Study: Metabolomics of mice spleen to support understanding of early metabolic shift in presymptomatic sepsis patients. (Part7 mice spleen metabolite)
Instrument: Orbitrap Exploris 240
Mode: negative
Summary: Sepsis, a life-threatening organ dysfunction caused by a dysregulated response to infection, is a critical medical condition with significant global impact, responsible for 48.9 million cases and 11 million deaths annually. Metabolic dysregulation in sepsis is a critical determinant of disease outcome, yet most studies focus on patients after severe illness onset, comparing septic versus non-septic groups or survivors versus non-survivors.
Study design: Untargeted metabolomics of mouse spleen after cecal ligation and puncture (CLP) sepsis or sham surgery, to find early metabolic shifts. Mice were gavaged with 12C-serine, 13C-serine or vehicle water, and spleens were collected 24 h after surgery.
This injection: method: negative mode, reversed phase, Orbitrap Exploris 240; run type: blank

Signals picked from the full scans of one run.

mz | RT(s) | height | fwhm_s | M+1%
114.949 | 3 | 2.2e4 | 4 | -
420.752 | 4 | 2.3e4 | 6 | -
349.829 | 4 | 9.2e4 | 8 | -
126.874 | 4 | 2.8e4 | 7 | -
328.853 | 5 | 2.5e4 | 5 | -
346.827 | 5 | 2.2e4 | 8 | -
157.899 | 6 | 8.9e4 | 10 | -
231.871 | 6 | 8.4e4 | 57 | -
252.916 | 6 | 7.3e4 | 58 | -
234.924 | 6 | 6.9e4 | 12 | -
131.952 | 6 | 5.4e4 | 14 | -
197.808 | 6 | 3.2e4 | 7 | -
157.863 | 6 | 2.8e4 | 9 | -
418.755 | 6 | 2.5e4 | 8 | -
303.913 | 6 | 2.2e4 | 11 | -
209.834 | 7 | 9.4e4 | 6 | -
351.827 | 7 | 5.5e4 | 8 | -
159.897 | 7 | 5.0e4 | 8 | -
238.937 | 7 | 4.7e4 | 8 | -
209.922 | 7 | 4.2e4 | 9 | -
228.908 | 7 | 3.0e4 | 8 | -
218.868 | 7 | 2.8e4 | 8 | -
191.867 | 7 | 2.4e4 | 7 | -
257.819 | 7 | 2.4e4 | 6 | -
451.808 | 7 | 2.7e4 | 17 | -
241.883 | 7 | 2.2e4 | 7 | -
146.931 | 8 | 5.3e4 | 57 | -
162.934 | 8 | 3.0e4 | 13 | -
416.847 | 8 | 2.7e4 | 12 | -
182.978 | 8 | 2.2e4 | 8 | -
468.756 | 8 | 2.2e4 | 6 | -
322.879 | 9 | 4.0e4 | 11 | -
492.794 | 9 | 3.2e4 | 26 | -
512.794 | 9 | 5.6e4 | 11 | -
525.808 | 9 | 4.2e4 | 8 | -
538.747 | 9 | 3.7e4 | 9 | -
533.775 | 9 | 2.8e4 | 10 | -
673.705 | 9 | 2.8e4 | 13 | -
191.936 | 9 | 2.2e4 | 35 | -
184.957 | 10 | 8.5e4 | 15 | -
334.880 | 10 | 6.6e4 | 13 | -
484.789 | 10 | 6.0e4 | 20 | -
496.790 | 10 | 5.5e4 | 12 | -
321.872 | 10 | 3.7e4 | 18 | -
229.937 | 10 | 3.6e4 | 28 | -
89.941 | 10 | 2.5e4 | 22 | -
558.716 | 10 | 2.4e4 | 16 | -
325.833 | 10 | 2.3e4 | 12 | -
611.718 | 11 | 8.4e4 | 14 | 30
108.989 | 11 | 5.5e4 | 16 | -
280.869 | 11 | 4.9e4 | 13 | -
252.830 | 11 | 4.8e4 | 13 | -
339.838 | 11 | 4.5e4 | 19 | -
292.869 | 11 | 4.3e4 | 14 | -
476.777 | 11 | 3.7e4 | 11 | -
420.790 | 11 | 3.7e4 | 17 | -
123.911 | 11 | 3.5e4 | 15 | -
157.942 | 11 | 3.4e4 | 15 | -
480.812 | 11 | 3.3e4 | 9 | -
264.874 | 11 | 2.7e4 | 16 | -
235.910 | 11 | 2.6e4 | 13 | -
294.869 | 11 | 2.5e4 | 8 | -
199.887 | 11 | 2.4e4 | 13 | -
262.840 | 11 | 2.3e4 | 4 | -
130.939 | 11 | 2.2e4 | 8 | -
498.785 | 11 | 8.0e4 | 51 | -
138.907 | 11 | 7.8e4 | 15 | -
100.953 | 11 | 6.2e4 | 11 | -
556.719 | 11 | 6.1e4 | 11 | -
188.942 | 11 | 5.4e4 | 60 | -
316.870 | 11 | 5.1e4 | 8 | -
654.719 | 11 | 4.8e4 | 11 | 42
509.797 | 11 | 4.2e4 | 8 | -
340.855 | 11 | 4.2e4 | 20 | -
208.934 | 11 | 3.2e4 | 9 | -
539.788 | 11 | 3.0e4 | 8 | -
185.947 | 11 | 3.0e4 | 52 | -
300.833 | 11 | 2.9e4 | 15 | -
320.865 | 11 | 2.8e4 | 11 | -
660.709 | 11 | 2.8e4 | 18 | -
186.934 | 11 | 2.4e4 | 14 | -
478.818 | 11 | 2.3e4 | 14 | -
453.786 | 12 | 9.1e4 | 51 | -
482.790 | 12 | 8.7e4 | 14 | 24
189.932 | 12 | 7.2e4 | 14 | -
408.789 | 12 | 5.7e4 | 19 | -
163.929 | 12 | 5.7e4 | 15 | -
349.836 | 12 | 4.0e4 | 6 | -
324.835 | 12 | 3.5e4 | 13 | -
552.724 | 12 | 3.3e4 | 5 | -
175.942 | 12 | 3.2e4 | 13 | -
318.798 | 12 | 2.9e4 | 13 | -
583.744 | 12 | 2.9e4 | 5 | -
229.156 | 12 | 2.3e4 | 12 | -
601.689 | 12 | 2.2e4 | 23 | -
121.913 | 13 | 8.8e4 | 12 | -
330.887 | 13 | 8.6e4 | 12 | -
159.887 | 13 | 7.8e4 | 19 | -
334.864 | 13 | 6.7e4 | 13 | -
262.858 | 13 | 6.2e4 | 11 | -
92.920 | 13 | 5.1e4 | 21 | -
161.885 | 13 | 4.9e4 | 18 | -
263.866 | 13 | 4.9e4 | 20 | -
320.858 | 13 | 4.3e4 | 4 | -
142.897 | 13 | 4.2e4 | 13 | -
198.803 | 13 | 4.2e4 | 12 | -
342.871 | 13 | 4.0e4 | 27 | -
164.895 | 13 | 3.0e4 | 9 | -
344.829 | 13 | 3.0e4 | 24 | -
305.860 | 13 | 2.9e4 | 43 | -
321.841 | 13 | 2.5e4 | 5 | -
200.801 | 13 | 2.5e4 | 9 | -
340.836 | 13 | 2.4e4 | 22 | -
101.952 | 13 | 2.4e4 | 18 | -
451.791 | 13 | 2.2e4 | 18 | -
168.946 | 14 | 4.6e4 | 32 | -
459.799 | 14 | 3.5e4 | 29 | -
406.768 | 14 | 3.0e4 | 23 | -
328.827 | 14 | 9.3e4 | 11 | -
128.878 | 14 | 9.1e4 | 25 | -
335.862 | 14 | 7.5e4 | 15 | -
298.835 | 14 | 7.4e4 | 15 | -
100.904 | 14 | 6.5e4 | 11 | -
196.805 | 14 | 4.2e4 | 10 | -
316.801 | 14 | 4.2e4 | 20 | -
562.728 | 14 | 4.1e4 | 18 | -
297.827 | 14 | 4.0e4 | 22 | -
486.787 | 14 | 2.6e4 | 52 | -
144.894 | 14 | 2.3e4 | 14 | -
138.860 | 15 | 8.7e4 | 23 | -
200.933 | 15 | 7.7e4 | 39 | -
255.770 | 15 | 6.4e4 | 11 | -
236.759 | 15 | 6.3e4 | 16 | -
210.885 | 15 | 5.9e4 | 22 | -
108.936 | 15 | 4.1e4 | 8 | -
476.818 | 15 | 4.0e4 | 14 | -
257.768 | 15 | 3.6e4 | 9 | -
464.796 | 15 | 3.5e4 | 53 | -
521.774 | 15 | 2.9e4 | 23 | -
599.718 | 15 | 2.8e4 | 15 | -
414.802 | 15 | 2.3e4 | 38 | -
178.880 | 16 | 8.2e4 | 22 | -
447.815 | 16 | 3.7e4 | 18 | -
153.950 | 16 | 2.2e4 | 31 | -
212.882 | 16 | 5.3e4 | 29 | -
253.773 | 16 | 3.6e4 | 11 | -
336.835 | 17 | 4.7e4 | 44 | -
149.887 | 17 | 2.5e4 | 26 | -
199.936 | 18 | 6.7e4 | 45 | -
260.838 | 18 | 3.4e4 | 13 | -
185.845 | 18 | 2.2e4 | 29 | -
178.815 | 19 | 2.4e4 | 18 | -
215.926 | 19 | 3.9e4 | 39 | -
387.794 | 19 | 3.1e4 | 50 | -
460.799 | 20 | 2.4e4 | 11 | -
416.797 | 21 | 8.3e4 | 33 | 24
187.861 | 21 | 5.2e4 | 47 | -
126.952 | 21 | 2.7e4 | 28 | -
564.726 | 21 | 2.6e4 | 20 | -
270.866 | 21 | 4.8e4 | 26 | -
172.938 | 21 | 4.3e4 | 32 | -
183.848 | 21 | 3.2e4 | 38 | -
188.908 | 21 | 3.2e4 | 23 | -
169.945 | 22 | 4.0e4 | 34 | -
343.870 | 22 | 3.7e4 | 25 | -
566.722 | 22 | 2.7e4 | 19 | -
119.931 | 23 | 2.7e4 | 22 | -
341.836 | 23 | 2.6e4 | 30 | -
570.737 | 23 | 2.3e4 | 11 | -
200.940 | 23 | 2.2e4 | 32 | -
383.852 | 24 | 2.2e4 | 40 | -
152.951 | 25 | 2.4e4 | 35 | -
142.947 | 26 | 4.7e4 | 34 | -
171.941 | 26 | 2.6e4 | 42 | -
171.904 | 26 | 2.7e4 | 49 | -
191.867 | 29 | 3.1e4 | 43 | -
424.805 | 30 | 3.1e4 | 24 | -
418.796 | 31 | 3.1e4 | 50 | -
216.870 | 31 | 3.9e4 | 11 | -
301.885 | 31 | 2.9e4 | 26 | -
226.901 | 32 | 7.3e4 | 38 | -
346.865 | 32 | 6.1e4 | 50 | -
117.936 | 32 | 5.0e4 | 50 | -
141.868 | 32 | 2.9e4 | 55 | -
136.906 | 32 | 2.5e4 | 42 | -
161.926 | 34 | 3.8e4 | 58 | -
173.876 | 34 | 3.7e4 | 36 | -
93.909 | 34 | 3.5e4 | 36 | -
543.803 | 34 | 3.2e4 | 25 | -
107.907 | 34 | 2.6e4 | 28 | -
211.831 | 34 | 2.2e4 | 29 | -
208.934 | 35 | 2.7e4 | 16 | -
453.766 | 35 | 2.3e4 | 41 | -
313.869 | 36 | 2.3e4 | 48 | -
122.894 | 37 | 5.4e4 | 39 | -
151.897 | 37 | 4.0e4 | 44 | -
150.876 | 37 | 2.6e4 | 24 | -
123.878 | 38 | 8.7e4 | 39 | -
197.808 | 38 | 7.0e4 | 34 | -
195.811 | 38 | 6.1e4 | 37 | -
199.805 | 38 | 4.0e4 | 14 | -
179.842 | 38 | 3.7e4 | 19 | -
277.877 | 38 | 2.9e4 | 36 | -
119.908 | 38 | 2.5e4 | 12 | -
287.869 | 38 | 2.5e4 | 37 | -
244.884 | 38 | 2.3e4 | 29 | -
255.822 | 39 | 5.4e4 | 36 | -
223.839 | 39 | 2.7e4 | 34 | -
462.797 | 39 | 3.4e4 | 37 | -
469.782 | 42 | 2.3e4 | 33 | -
205.936 | 43 | 5.4e4 | 51 | -
141.912 | 43 | 4.5e4 | 34 | -
195.907 | 43 | 4.1e4 | 28 | -
159.860 | 43 | 3.1e4 | 31 | -
87.009 | 45 | 2.2e4 | 52 | -
320.864 | 47 | 3.2e4 | 20 | -
309.856 | 48 | 4.6e4 | 58 | -
114.918 | 48 | 2.5e4 | 12 | -
169.907 | 49 | 7.8e4 | 40 | -
352.853 | 49 | 7.6e4 | 48 | -
275.919 | 49 | 6.9e4 | 18 | -
171.879 | 49 | 4.6e4 | 36 | -
295.882 | 49 | 2.4e4 | 24 | -
143.865 | 50 | 2.2e4 | 42 | -
227.879 | 52 | 2.2e4 | 46 | -
208.935 | 52 | 3.2e4 | 23 | -
342.825 | 52 | 2.9e4 | 29 | -
100.905 | 53 | 2.9e4 | 5 | -
155.910 | 54 | 6.9e4 | 46 | -
303.913 | 54 | 6.4e4 | 25 | -
500.785 | 54 | 4.2e4 | 31 | -
283.856 | 54 | 4.0e4 | 13 | -
267.848 | 54 | 3.2e4 | 43 | -
285.853 | 54 | 3.1e4 | 10 | -
181.908 | 54 | 2.8e4 | 39 | -
148.879 | 55 | 7.5e4 | 40 | -
159.894 | 55 | 3.3e4 | 34 | -
218.868 | 55 | 2.6e4 | 36 | -
224.921 | 55 | 2.6e4 | 33 | -
267.887 | 55 | 2.4e4 | 19 | -
257.857 | 55 | 2.4e4 | 37 | -
299.919 | 55 | 2.3e4 | 14 | -
248.904 | 55 | 9.0e4 | 34 | -
293.885 | 55 | 8.4e4 | 14 | -
265.890 | 55 | 7.7e4 | 27 | -
220.909 | 55 | 6.4e4 | 35 | -
242.887 | 55 | 6.2e4 | 40 | -
103.920 | 55 | 5.4e4 | 62 | -
203.890 | 55 | 2.5e4 | 14 | -
455.759 | 56 | 4.4e4 | 21 | -
455.786 | 56 | 4.2e4 | 46 | -
257.819 | 57 | 5.2e4 | 36 | -
646.687 | 57 | 3.0e4 | 39 | -
228.897 | 58 | 2.7e4 | 12 | -
493.819 | 58 | 2.3e4 | 7 | -
228.846 | 58 | 5.7e4 | 36 | -
363.876 | 58 | 2.6e4 | 7 | -
323.900 | 59 | 8.5e4 | 3 | -
230.843 | 59 | 4.7e4 | 8 | -
118.993 | 60 | 8.9e4 | 4 | -
219.950 | 60 | 8.2e4 | 3 | -
182.955 | 60 | 8.0e4 | 5 | -
218.970 | 60 | 7.6e4 | 4 | -
175.983 | 60 | 7.4e4 | 3 | -
295.905 | 60 | 7.0e4 | 4 | -
298.924 | 60 | 6.5e4 | 2 | -
168.949 | 60 | 6.3e4 | 3 | -
201.071 | 60 | 6.2e4 | 4 | -
296.913 | 60 | 6.0e4 | 4 | -
195.968 | 60 | 5.6e4 | 3 | -
148.984 | 60 | 5.6e4 | 4 | -
221.988 | 60 | 3.9e4 | 4 | -
203.087 | 60 | 3.8e4 | 4 | -
170.946 | 60 | 2.6e4 | 4 | -
145.941 | 61 | 6.6e4 | 46 | -
258.952 | 61 | 5.8e4 | 5 | -
158.978 | 61 | 3.6e4 | 6 | -
298.914 | 61 | 3.3e4 | 4 | -
342.854 | 61 | 6.6e4 | 3 | -
322.887 | 61 | 5.9e4 | 2 | -
148.939 | 61 | 5.8e4 | 5 | -
130.940 | 61 | 4.2e4 | 5 | -
468.817 | 61 | 4.0e4 | 5 | -
108.989 | 62 | 6.0e4 | 4 | -
257.955 | 62 | 3.6e4 | 5 | -
311.862 | 62 | 3.2e4 | 3 | -
230.956 | 63 | 7.4e4 | 4 | -
511.793 | 63 | 6.6e4 | 3 | -
154.974 | 63 | 5.8e4 | 6 | -
275.919 | 63 | 4.8e4 | 5 | -
117.936 | 63 | 3.4e4 | 4 | -
346.865 | 63 | 2.3e4 | 3 | -
177.957 | 63 | 2.2e4 | 4 | -
181.907 | 63 | 2.2e4 | 4 | -
308.864 | 63 | 3.3e4 | 4 | -
151.897 | 63 | 3.2e4 | 5 | -
210.884 | 64 | 3.8e4 | 11 | -
420.841 | 64 | 2.2e4 | 3 | -
180.879 | 65 | 7.6e4 | 5 | -
100.905 | 65 | 4.1e4 | 2 | -
365.886 | 65 | 3.0e4 | 8 | -
299.919 | 66 | 2.4e4 | 9 | -
145.881 | 67 | 9.4e4 | 4 | -
171.879 | 67 | 5.4e4 | 5 | -
140.917 | 67 | 5.0e4 | 3 | -
138.860 | 67 | 4.8e4 | 8 | -
230.766 | 67 | 4.5e4 | 8 | -
126.874 | 67 | 4.3e4 | 19 | -
232.925 | 67 | 4.3e4 | 2 | -
193.877 | 67 | 4.2e4 | 6 | -
216.870 | 67 | 4.2e4 | 4 | -
149.887 | 67 | 3.8e4 | 4 | -
218.868 | 67 | 3.4e4 | 5 | -
102.957 | 67 | 2.8e4 | 4 | -
183.848 | 67 | 9.4e4 | 4 | -
102.934 | 67 | 9.2e4 | 5 | -
174.829 | 67 | 9.2e4 | 3 | -
177.845 | 67 | 8.1e4 | 5 | -
203.844 | 67 | 7.2e4 | 5 | -
261.814 | 67 | 7.1e4 | 4 | -
222.842 | 67 | 6.9e4 | 3 | -
179.842 | 67 | 6.5e4 | 5 | -
232.764 | 67 | 6.5e4 | 5 | -
158.847 | 67 | 6.4e4 | 2 | -
185.845 | 67 | 5.5e4 | 4 | -
234.761 | 67 | 4.8e4 | 5 | -
269.845 | 67 | 4.4e4 | 4 | -
211.831 | 67 | 3.6e4 | 5 | -
292.891 | 67 | 2.9e4 | 3 | -
310.902 | 67 | 2.9e4 | 3 | -
159.854 | 67 | 2.9e4 | 2 | -
279.857 | 68 | 8.7e4 | 2 | -
275.880 | 68 | 8.2e4 | 7 | -
187.861 | 68 | 7.2e4 | 3 | -
339.838 | 68 | 7.1e4 | 4 | -
189.858 | 68 | 4.9e4 | 3 | -
278.829 | 68 | 4.7e4 | 3 | -
242.852 | 68 | 4.0e4 | 4 | -
247.885 | 68 | 3.5e4 | 5 | -
182.955 | 68 | 3.3e4 | 4 | -
230.874 | 68 | 3.1e4 | 4 | -
335.891 | 68 | 3.0e4 | 3 | -
238.858 | 68 | 2.8e4 | 4 | -
185.884 | 69 | 5.1e4 | 8 | -
227.879 | 69 | 2.9e4 | 8 | -
230.956 | 69 | 2.7e4 | 4 | -
341.836 | 69 | 2.6e4 | 4 | -
277.877 | 69 | 2.6e4 | 7 | -
181.898 | 69 | 2.4e4 | 4 | -
249.882 | 69 | 2.3e4 | 4 | -
285.908 | 70 | 4.8e4 | 5 | -
195.913 | 70 | 2.5e4 | 5 | -
142.947 | 70 | 2.6e4 | 31 | -
215.926 | 71 | 3.8e4 | 5 | -
163.929 | 71 | 2.2e4 | 4 | -
293.885 | 72 | 8.3e4 | 5 | -
122.894 | 72 | 8.2e4 | 4 | -
303.914 | 72 | 8.0e4 | 4 | -
85.947 | 72 | 8.0e4 | 8 | -
119.908 | 72 | 6.9e4 | 5 | -
224.921 | 72 | 6.9e4 | 3 | -
265.890 | 72 | 6.9e4 | 14 | -
232.859 | 72 | 6.4e4 | 3 | -
210.879 | 72 | 5.6e4 | 13 | -
283.856 | 72 | 5.6e4 | 4 | -
214.893 | 72 | 4.7e4 | 5 | -
244.884 | 72 | 4.5e4 | 4 | -
157.863 | 72 | 4.4e4 | 5 | -
151.897 | 72 | 4.4e4 | 4 | -
101.934 | 72 | 4.4e4 | 5 | -
106.944 | 72 | 4.2e4 | 5 | -
285.853 | 72 | 3.8e4 | 7 | -
130.936 | 72 | 3.5e4 | 6 | -
99.926 | 72 | 3.3e4 | 5 | -
162.934 | 72 | 3.3e4 | 5 | -
163.897 | 72 | 3.2e4 | 5 | -
234.856 | 72 | 3.2e4 | 3 | -
115.921 | 72 | 3.1e4 | 5 | -
267.887 | 72 | 2.9e4 | 6 | -
228.896 | 72 | 2.6e4 | 5 | -
147.947 | 72 | 2.6e4 | 6 | -
124.891 | 72 | 2.5e4 | 5 | -
261.851 | 72 | 2.3e4 | 14 | -
134.895 | 72 | 2.2e4 | 10 | -
205.932 | 74 | 9.0e4 | 4 | -
220.986 | 74 | 8.6e4 | 3 | -
228.886 | 74 | 7.5e4 | 3 | -
179.015 | 74 | 7.1e4 | 3 | -
194.990 | 74 | 6.6e4 | 4 | -
178.018 | 74 | 5.7e4 | 3 | -
230.883 | 74 | 5.4e4 | 3 | -
151.914 | 74 | 4.8e4 | 4 | -
175.983 | 74 | 4.4e4 | 4 | -
148.984 | 74 | 4.4e4 | 4 | -
194.907 | 74 | 4.2e4 | 5 | -
194.924 | 74 | 3.8e4 | 6 | -
251.938 | 74 | 3.7e4 | 4 | -
221.989 | 74 | 3.7e4 | 4 | -
223.849 | 74 | 3.3e4 | 4 | -
143.932 | 74 | 3.1e4 | 4 | -
